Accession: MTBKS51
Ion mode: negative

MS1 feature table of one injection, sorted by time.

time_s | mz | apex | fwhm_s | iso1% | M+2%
711 | 195.814 | 2.4e1 | 9 | - | -
711 | 102.948 | 2.0e1 | 3 | - | -
711 | 141.871 | 1.0e1 | 4 | - | -
711 | 184.872 | 7.1e0 | 8 | - | -
712 | 103.916 | 1.3e1 | 3 | - | -
712 | 137.009 | 2.2e1 | 5 | - | -
712 | 127.873 | 1.8e1 | 6 | - | -
712 | 136.892 | 1.6e1 | 6 | - | -
712 | 112.983 | 8.1e0 | 3 | - | -
712 | 155.877 | 6.1e0 | 5 | - | -
713 | 197.811 | 2.6e1 | 16 | - | -
713 | 160.842 | 2.7e1 | 6 | - | -
713 | 311.168 | 1.3e1 | 5 | - | -
713 | 164.840 | 1.1e1 | 5 | - | -
713 | 159.870 | 1.0e1 | 4 | - | -
713 | 114.940 | 9.1e0 | 4 | - | -
714 | 172.832 | 2.3e1 | 6 | - | -
714 | 272.793 | 8.1e0 | 5 | - | -
714 | 206.831 | 8.1e0 | 4 | - | -
715 | 207.840 | 9.9e0 | 3 | - | -
715 | 178.980 | 9.1e0 | 5 | - | -
715 | 113.931 | 5.1e0 | 3 | - | -
715 | 114.936 | 1.5e1 | 2 | - | -
715 | 183.017 | 1.3e1 | 5 | - | -
716 | 182.855 | 4.1e0 | 3 | - | -
717 | 174.829 | 1.8e1 | 5 | - | -
717 | 199.851 | 1.6e1 | 4 | - | -
717 | 177.855 | 9.1e0 | 4 | - | -
717 | 161.871 | 1.2e1 | 7 | - | -
717 | 143.986 | 7.1e0 | 5 | - | -
718 | 112.985 | 9.1e0 | 8 | - | -
718 | 162.982 | 1.3e1 | 5 | - | -
718 | 134.983 | 6.1e0 | 4 | - | -
719 | 195.812 | 2.2e1 | 9 | - | -
719 | 168.839 | 1.4e1 | 4 | - | -
719 | 134.896 | 2.8e1 | 10 | - | -
720 | 137.007 | 2.7e1 | 6 | - | -
721 | 137.010 | 3.5e1 | 19 | - | -
721 | 179.844 | 8.1e0 | 6 | - | -
722 | 160.844 | 2.8e1 | 9 | - | -
